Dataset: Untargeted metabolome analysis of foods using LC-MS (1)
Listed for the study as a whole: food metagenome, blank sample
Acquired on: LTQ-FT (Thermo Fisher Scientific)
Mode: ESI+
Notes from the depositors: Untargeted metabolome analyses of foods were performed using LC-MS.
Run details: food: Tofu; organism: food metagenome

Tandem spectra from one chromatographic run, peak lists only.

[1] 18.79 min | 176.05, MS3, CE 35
mass | rel. int.
157.916 | 1000

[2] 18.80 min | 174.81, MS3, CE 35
mass | rel. int.
100.004 | 57
128.880 | 354
145.859 | 72
146.949 | 1000
156.822 | 750
157.991 | 172

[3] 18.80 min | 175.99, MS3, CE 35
mass | rel. int.
157.928 | 1000

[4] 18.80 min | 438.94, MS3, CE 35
mass | rel. int.
349.134 | 53
377.191 | 52
403.175 | 109
420.965 | 1000

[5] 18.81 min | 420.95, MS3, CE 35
mass | rel. int.
199.000 | 89
226.996 | 69
242.820 | 250
245.029 | 110
270.932 | 127
286.985 | 288
304.963 | 1000
314.962 | 195
331.033 | 77
333.000 | 264
348.931 | 59
358.958 | 369
376.966 | 246
402.925 | 237

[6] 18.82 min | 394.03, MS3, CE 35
mass | rel. int.
201.997 | 613
219.839 | 43
241.846 | 68
259.777 | 62
285.758 | 149
303.963 | 636
329.824 | 548
332.012 | 173
347.912 | 1000
375.822 | 149

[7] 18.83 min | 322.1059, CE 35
mass | rel. int.
175.994 | 109
192.985 | 1000
233.099 | 48
304.190 | 72

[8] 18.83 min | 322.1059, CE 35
mass | rel. int.
176.053 | 85
177.034 | 74
193.065 | 761
194.109 | 1000
234.149 | 60
238.185 | 76
264.194 | 41
305.137 | 143

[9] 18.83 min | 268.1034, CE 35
mass | rel. int.
136.026 | 1000
250.053 | 100

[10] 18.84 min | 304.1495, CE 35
mass | rel. int.
175.025 | 1000
215.071 | 196
286.105 | 127

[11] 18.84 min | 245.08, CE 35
mass | rel. int.
112.984 | 1000
134.009 | 85
227.041 | 508

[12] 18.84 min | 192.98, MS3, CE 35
mass | rel. int.
158.043 | 115
174.978 | 196
175.964 | 1000

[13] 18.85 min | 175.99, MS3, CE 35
mass | rel. int.
157.928 | 1000

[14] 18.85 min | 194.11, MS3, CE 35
mass | rel. int.
159.020 | 172
176.173 | 375
176.987 | 1000

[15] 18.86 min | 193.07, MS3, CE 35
mass | rel. int.
157.992 | 170
175.045 | 250
175.957 | 1000

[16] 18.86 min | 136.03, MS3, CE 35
mass | rel. int.
76.457 | 1000

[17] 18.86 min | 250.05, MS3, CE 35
mass | rel. int.
177.999 | 199
179.185 | 43
195.982 | 594
207.953 | 1000

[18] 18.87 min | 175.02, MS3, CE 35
mass | rel. int.
57.840 | 48
89.858 | 495
157.049 | 1000

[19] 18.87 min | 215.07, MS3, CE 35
mass | rel. int.
123.071 | 68
129.020 | 116
140.884 | 70
169.121 | 794
170.042 | 74
187.067 | 1000
197.166 | 195

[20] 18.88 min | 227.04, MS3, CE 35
mass | rel. int.
116.239 | 81
181.230 | 124
199.096 | 508
208.972 | 1000
209.933 | 109

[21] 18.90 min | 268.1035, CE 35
mass | rel. int.
135.958 | 1000

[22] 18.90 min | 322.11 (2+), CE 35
mass | rel. int.
176.030 | 84
192.991 | 1000
233.070 | 46
256.971 | 63
257.637 | 45
304.144 | 99
313.022 | 50
384.162 | 40
513.206 | 60

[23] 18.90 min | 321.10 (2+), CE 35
mass | rel. int.
129.928 | 314
247.600 | 66
256.593 | 845
280.573 | 51
289.649 | 231
312.451 | 636
383.162 | 1000
423.173 | 102
512.143 | 908
552.249 | 180

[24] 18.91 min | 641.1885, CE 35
mass | rel. int.
383.248 | 794
512.165 | 1000
623.215 | 182

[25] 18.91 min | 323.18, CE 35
mass | rel. int.
129.877 | 69
176.107 | 67
177.129 | 69
192.994 | 609
193.997 | 719
234.087 | 49
238.202 | 1000
257.923 | 194
264.163 | 456
305.207 | 109
313.865 | 74

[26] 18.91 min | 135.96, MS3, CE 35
mass | rel. int.
136.080 | 1000

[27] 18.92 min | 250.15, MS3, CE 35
mass | rel. int.
136.110 | 108
202.173 | 267
208.250 | 1000

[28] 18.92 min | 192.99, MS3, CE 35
mass | rel. int.
157.987 | 118
175.063 | 220
175.990 | 1000

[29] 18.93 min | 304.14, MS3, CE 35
mass | rel. int.
214.977 | 1000

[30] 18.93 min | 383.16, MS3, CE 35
mass | rel. int.
143.299 | 42
143.980 | 238
159.061 | 46
190.995 | 320
193.007 | 133
222.931 | 183
225.019 | 1000
248.097 | 103
249.128 | 353
276.011 | 540
294.212 | 46
365.106 | 56
366.181 | 73
